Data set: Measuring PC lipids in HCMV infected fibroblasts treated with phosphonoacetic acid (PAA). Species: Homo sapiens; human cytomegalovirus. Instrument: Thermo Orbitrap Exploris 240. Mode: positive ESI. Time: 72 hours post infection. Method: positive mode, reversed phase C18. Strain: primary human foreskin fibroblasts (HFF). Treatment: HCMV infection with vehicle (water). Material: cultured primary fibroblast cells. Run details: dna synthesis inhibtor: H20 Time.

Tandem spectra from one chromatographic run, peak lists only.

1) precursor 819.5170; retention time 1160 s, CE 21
106.9031:67 156.1752:100 167.1120:70 273.8238:82 287.0571:62 402.2181:69 709.1883:75

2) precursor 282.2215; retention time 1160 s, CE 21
104.8693:4 125.9400:5 177.8816:4 282.2216:100

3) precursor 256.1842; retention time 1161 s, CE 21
125.1074:1 174.1061:1 194.0092:4 256.1840:100

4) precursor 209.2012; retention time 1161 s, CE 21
149.0233:3 167.0340:1 209.2010:100

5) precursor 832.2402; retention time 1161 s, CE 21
102.0949:7 170.1900:6 178.1469:6 221.0844:6 239.0953:9 281.0519:6 299.0616:15 341.0193:7 355.0702:36 359.0276:8 569.5787:7 784.6285:7 797.6592:6 832.2389:100

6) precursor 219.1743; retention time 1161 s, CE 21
63.0229:2 69.9536:3 106.9354:2 137.1398:2 147.1276:3 148.1696:3 219.1742:100

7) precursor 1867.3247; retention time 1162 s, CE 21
151.4931:91 198.5591:84 207.7089:71 209.1402:85 225.3455:81 704.8517:89 987.8494:99 1101.8145:100 1591.3384:82

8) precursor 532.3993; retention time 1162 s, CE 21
100.9215:19 142.1227:100 192.8980:21 202.0659:53 390.9401:19 424.4366:22

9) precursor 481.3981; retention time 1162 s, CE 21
283.1758:16 318.7918:28 319.8006:8 335.8380:4 347.7410:5 363.7896:100 381.8003:30 422.8397:65 423.8463:5 440.8517:7 465.3781:7 474.4807:4

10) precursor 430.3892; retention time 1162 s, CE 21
60.0809:25 64.9775:17 71.0571:7 80.9198:7 83.9290:7 158.9641:100 258.8396:7 430.3878:11

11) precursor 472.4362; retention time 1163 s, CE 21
53.0991:39 58.4933:43 59.4580:44 65.2738:39 78.8630:34 88.7654:38 90.5966:41 102.1278:100 120.9096:39 156.2310:35 161.5548:36 243.9827:40

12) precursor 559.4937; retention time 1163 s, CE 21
64.9775:100 66.9048:77 116.9787:93 253.8640:76 274.2721:83 300.1633:88 420.4547:85

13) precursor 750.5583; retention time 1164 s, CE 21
88.1120:100 607.3895:2 750.5580:54

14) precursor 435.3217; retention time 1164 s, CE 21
57.0700:26 79.9207:29 98.9841:33 138.0020:24 143.9320:26 175.9208:27 198.2303:29 240.0902:25 325.3349:32 359.4338:32 385.0806:23 435.3249:100

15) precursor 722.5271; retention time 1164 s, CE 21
228.8474:2 244.7330:2 250.0455:3 495.2659:8 551.3271:22 607.3912:31 663.4536:24 664.4482:2 701.2112:2 722.5266:100

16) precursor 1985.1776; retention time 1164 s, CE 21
173.3112:72 242.3195:82 249.3901:79 280.5667:82 687.7917:77 786.2335:89 817.7940:82 1275.4761:100

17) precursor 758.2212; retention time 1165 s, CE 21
131.0349:4 149.0450:5 221.0843:9 225.0420:5 281.0517:12 299.0619:24 341.0186:11 355.0693:11 359.0292:15 415.0370:11 429.0884:11 503.1080:10 652.3577:3 758.2216:100

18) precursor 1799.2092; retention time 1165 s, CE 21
168.4976:73 176.8453:100 193.5801:71 268.2925:72 374.5135:77 625.1324:73 816.1074:71 1437.8231:85 1510.3206:82 1575.4135:91 1759.8729:80

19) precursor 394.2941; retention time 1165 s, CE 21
71.0856:40 149.0238:46 150.0267:47 151.0274:38 203.9575:29 209.1171:100

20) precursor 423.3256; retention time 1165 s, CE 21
50.9465:7 133.0133:8 306.2862:8 361.7047:7 363.7906:23 423.3253:100

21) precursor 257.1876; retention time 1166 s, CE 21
130.9819:1 195.0125:2 196.0050:1 257.1874:100

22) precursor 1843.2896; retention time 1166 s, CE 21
219.0106:76 493.2331:90 552.1729:87 579.1800:86 615.1295:98 615.5342:86 700.9196:99 733.3500:82 844.6588:100

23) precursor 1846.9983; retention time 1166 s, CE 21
301.9192:81 557.7619:100 916.7217:89 926.0209:98 972.2128:99

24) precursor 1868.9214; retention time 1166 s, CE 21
163.3682:100 176.8366:92 245.1073:93 324.9071:83 768.7269:89 947.5278:99

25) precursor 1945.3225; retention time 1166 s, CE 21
162.4782:90 288.6437:91 289.7009:88 343.5066:90 425.7679:94 954.8633:100 998.5477:91 1010.9779:91 1310.0206:85

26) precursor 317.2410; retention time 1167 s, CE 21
102.1276:100 102.1314:14 158.1110:11 166.7916:10 171.8453:11 190.8424:9 208.0827:11 295.8994:10

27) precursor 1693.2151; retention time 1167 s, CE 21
159.5870:82 198.2665:82 266.3170:85 269.3542:78 334.5973:84 513.0934:100 637.7044:78 1253.2938:86 1636.5406:95

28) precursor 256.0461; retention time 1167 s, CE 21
88.0757:8 125.1071:11 157.0795:8 194.0094:61 256.0461:100

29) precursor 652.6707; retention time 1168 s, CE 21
74.8809:6 88.1121:100 122.1280:7 132.1666:7 317.8552:7 652.6711:28

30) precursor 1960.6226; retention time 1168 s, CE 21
196.1637:71 293.7516:72 388.6895:68 535.1202:85 1127.7927:92 1544.4933:83 1833.0081:100

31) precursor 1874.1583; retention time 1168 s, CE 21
164.5559:22 203.0853:100 218.5905:23 221.2539:22 402.7501:21 544.4274:23 620.3456:21 706.1160:23 973.6849:24 1083.9907:23 1100.9473:22 1728.3311:25

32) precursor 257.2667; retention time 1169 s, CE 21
59.0628:1 88.0757:1 144.0928:1 195.0129:2 196.0055:1 203.9664:1 257.2668:100

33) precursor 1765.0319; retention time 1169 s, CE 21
159.8469:87 165.5255:92 322.7854:84 501.4117:78 565.2748:94 753.7789:100 756.2258:89 876.6365:92 1345.7120:95 1347.2103:92 1713.4132:100

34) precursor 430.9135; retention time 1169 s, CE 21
60.0809:18 60.9121:6 64.9775:12 98.9843:5 104.9865:6 134.9732:6 138.9167:5 141.0471:6 158.9641:100 194.0250:5 206.1561:5 225.7999:6 361.0270:6 430.9135:24

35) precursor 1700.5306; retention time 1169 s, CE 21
155.1485:90 157.2346:77 161.5100:88 236.5250:86 336.2472:89 338.5497:81 360.3617:95 491.9659:88 627.2023:79 734.5811:97 807.7362:100

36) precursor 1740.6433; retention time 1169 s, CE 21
182.8404:91 188.2141:87 323.9700:77 386.9654:87 804.6717:90 1009.3486:100 1033.5229:86

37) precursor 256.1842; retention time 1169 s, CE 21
125.1073:1 194.0092:4 256.1841:100

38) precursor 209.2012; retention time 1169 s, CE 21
149.0232:4 167.0339:1 209.2010:100

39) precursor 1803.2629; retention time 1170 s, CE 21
178.4750:86 360.9322:74 626.0991:81 847.2725:100

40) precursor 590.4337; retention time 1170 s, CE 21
71.8812:12 88.0443:12 102.1277:100 107.9936:11 224.8414:11 330.8463:18 454.2859:11 568.8937:12 582.0579:12

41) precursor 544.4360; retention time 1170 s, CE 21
75.9047:76 206.0089:79 227.0839:100 291.8096:90 322.9118:72 338.1849:88 343.9946:77 351.8851:82 360.1092:90 434.2948:76 484.2000:77

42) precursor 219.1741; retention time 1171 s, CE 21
68.0530:2 116.9779:3 148.1161:2 219.1742:100

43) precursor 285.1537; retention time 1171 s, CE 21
90.0525:10 116.9662:39 159.0130:47 199.0442:13 201.0595:43 203.0701:9 221.2693:8 241.0916:25 243.1072:87 285.1537:100

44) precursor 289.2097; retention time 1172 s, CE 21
70.9477:12 88.1121:100 114.8837:11 248.0881:12 273.8060:11

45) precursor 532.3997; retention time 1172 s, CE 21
129.0677:24 142.1227:100 258.7282:29 281.1728:26

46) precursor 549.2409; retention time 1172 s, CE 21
119.0229:69 193.9291:80 194.0887:72 413.2649:100 449.7883:90 534.6366:85

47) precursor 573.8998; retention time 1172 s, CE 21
87.1226:87 135.1660:81 140.9134:90 188.1649:82 197.8468:100 344.8783:81 371.2985:94

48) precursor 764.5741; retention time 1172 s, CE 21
102.1277:100 764.5737:36

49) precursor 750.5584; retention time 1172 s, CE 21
88.1120:100 607.3924:1 663.4538:2 750.5580:62

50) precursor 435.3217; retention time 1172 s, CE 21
50.0349:39 53.8017:34 82.7125:36 85.9742:29 95.3348:35 100.5007:33 104.3166:32 109.4094:32 118.1684:33 119.5579:32 150.6523:39 381.4951:34 435.3253:100

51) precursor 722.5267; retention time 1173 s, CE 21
106.8804:2 347.2553:3 495.2673:12 551.3282:24 607.3910:31 663.4526:30 722.5261:100

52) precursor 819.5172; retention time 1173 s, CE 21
156.1747:98 168.1267:100 370.0300:85 596.4767:93 657.0868:87 768.5093:95

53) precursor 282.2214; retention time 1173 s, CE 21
62.9111:5 63.9693:6 71.9003:4 72.9684:5 104.0548:5 282.2219:100

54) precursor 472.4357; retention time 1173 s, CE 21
92.1131:26 102.1276:100 194.8526:28 202.0899:48 225.2711:23

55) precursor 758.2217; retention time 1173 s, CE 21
149.0448:10 221.0847:5 225.0432:7 239.0955:5 281.0507:21 299.0616:32 341.0182:5 355.0704:9 359.0289:14 415.0352:15 429.0886:10 482.8983:4 503.1069:13 758.2210:100

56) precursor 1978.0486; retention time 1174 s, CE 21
196.2791:77 264.7252:91 287.4822:85 416.9978:100 590.5214:90

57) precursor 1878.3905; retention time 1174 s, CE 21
341.7125:77 666.7825:100 706.7328:96 751.9957:93 1693.5876:96

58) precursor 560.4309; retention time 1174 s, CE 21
67.9741:36 170.1538:100 227.9229:39 278.2774:37 381.0912:41 387.0706:40

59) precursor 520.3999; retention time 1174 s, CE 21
61.8881:58 67.9254:60 95.9458:60 102.1276:100 243.7832:63 358.0682:62

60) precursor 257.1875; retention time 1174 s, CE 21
65.9712:1 99.9707:1 195.0122:2 196.0054:1 252.8983:1 257.1875:100

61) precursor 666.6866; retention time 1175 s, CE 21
102.1277:100 106.0069:5 135.8971:5 173.8909:5 330.3541:5 370.9846:5 527.6727:6 565.5684:10 629.9666:5 666.6886:20

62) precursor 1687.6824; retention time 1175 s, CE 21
171.9061:84 200.0625:78 209.3833:91 218.1213:88 251.1400:85 380.6667:92 1058.0084:86 1102.4176:100 1122.6500:92 1173.9290:81 1474.9004:95 1513.7013:93

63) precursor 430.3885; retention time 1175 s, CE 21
51.9347:6 60.0808:23 64.9775:10 137.8447:7 158.9641:100 226.0093:6 233.1254:6 430.3904:9

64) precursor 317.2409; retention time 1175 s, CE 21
77.1063:7 88.9018:8 90.9816:8 102.1277:100 107.9787:7 130.1520:7 169.9020:9 305.7235:8

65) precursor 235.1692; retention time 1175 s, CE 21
57.0700:2 235.1691:100

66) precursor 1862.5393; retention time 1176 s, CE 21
202.0671:92 288.1820:75 310.8581:83 328.5899:83 592.9516:90 622.6246:85 628.8196:100 643.6152:82 732.6632:88 736.0717:86 1482.1354:93 1704.2319:92

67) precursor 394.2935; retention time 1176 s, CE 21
81.0321:39 151.0281:45 183.1477:41 209.1169:100 312.3311:41

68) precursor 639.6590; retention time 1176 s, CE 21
78.9867:12 102.1277:100 103.1311:21 107.0710:12 147.1889:13 178.2012:13 538.5366:20 639.6602:34

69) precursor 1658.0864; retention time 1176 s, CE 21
290.7238:98 882.2313:87 1157.7185:100 1428.8815:94

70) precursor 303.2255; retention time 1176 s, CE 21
88.1121:15 102.1277:100 232.0688:6

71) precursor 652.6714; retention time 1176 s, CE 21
75.9826:7 88.1120:100 112.1057:8 158.9632:9 221.7695:8 258.1086:7 469.7453:7 593.6022:9 652.6729:41

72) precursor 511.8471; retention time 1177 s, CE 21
89.0598:100 133.0859:100 153.9067:67 168.0705:72 195.1711:64 206.1471:64 327.2014:94 359.9570:84 393.9174:65 401.2736:74 442.0860:73

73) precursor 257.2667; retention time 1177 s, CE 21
67.9668:1 91.9918:1 165.9550:1 175.1420:1 195.0126:3 221.9212:1 257.2668:100

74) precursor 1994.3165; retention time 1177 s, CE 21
164.1365:74 203.7765:71 254.2873:67 264.6575:71 295.5958:100 311.1417:62 352.0236:65 396.6359:69 431.7826:79 1273.3129:94 1341.9125:98

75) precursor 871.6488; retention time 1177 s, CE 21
127.0237:11 171.8618:9 194.0130:11 209.2012:100 398.8354:10 507.7738:11 871.6461:15

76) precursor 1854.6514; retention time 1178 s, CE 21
151.9617:52 162.7269:54 173.6255:45 202.0887:100 263.9049:55 504.5800:54 1658.8218:56

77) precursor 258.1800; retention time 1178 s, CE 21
113.0476:3 194.0080:3 196.0044:10 200.8188:3 258.1787:100

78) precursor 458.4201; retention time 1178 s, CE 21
88.1120:100 101.8659:60 124.1287:58 294.0121:63

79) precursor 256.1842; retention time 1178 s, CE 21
125.1070:1 194.0091:4 256.1839:100

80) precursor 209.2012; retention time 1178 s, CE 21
149.0233:4 167.0340:1 209.2011:100

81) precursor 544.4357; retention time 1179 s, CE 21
70.9877:71 79.9282:71 227.0835:100 445.4809:72 446.7408:80

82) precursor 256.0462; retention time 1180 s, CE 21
88.0756:7 125.1072:12 194.0091:55 256.0458:100

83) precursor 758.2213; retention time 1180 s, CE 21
149.0450:49 184.0734:64 225.0422:41 281.0514:100 299.0609:100 300.0620:44 310.2353:45 355.0713:66 357.0677:64 505.1043:48 570.6302:44 641.8047:44

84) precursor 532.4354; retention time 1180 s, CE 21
99.8998:21 142.1228:100 147.1694:21 154.0132:25

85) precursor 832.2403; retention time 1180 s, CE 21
146.0347:6 170.1539:6 170.1897:9 221.0843:7 239.0964:7 258.2826:6 281.0504:8 299.0614:17 355.0693:41 408.6667:6 415.0358:9 528.2971:6 778.1990:6 832.2403:100

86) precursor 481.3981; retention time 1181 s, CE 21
102.1279:4 133.0857:8 158.9641:4 193.2168:3 283.1748:13 300.9224:4 318.2016:4 318.7924:19 363.7897:100 381.8006:29 407.8109:4 422.8396:74 423.8468:10 440.8503:6

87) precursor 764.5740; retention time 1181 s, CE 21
102.1277:100 663.4523:1 764.5743:38

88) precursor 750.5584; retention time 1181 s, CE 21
88.1120:100 607.3906:1 663.4528:1 750.5582:57

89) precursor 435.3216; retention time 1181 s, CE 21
73.8927:21 80.0907:23 108.9100:29 435.3251:100

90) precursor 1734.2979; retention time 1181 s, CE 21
150.0770:80 156.7505:74 207.7843:86 340.8671:86 383.4614:83 402.8441:79 592.8198:94 717.2336:100 1177.9202:80 1201.9639:96

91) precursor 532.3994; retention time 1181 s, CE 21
85.9990:20 142.1225:100 307.9638:24 359.7208:20
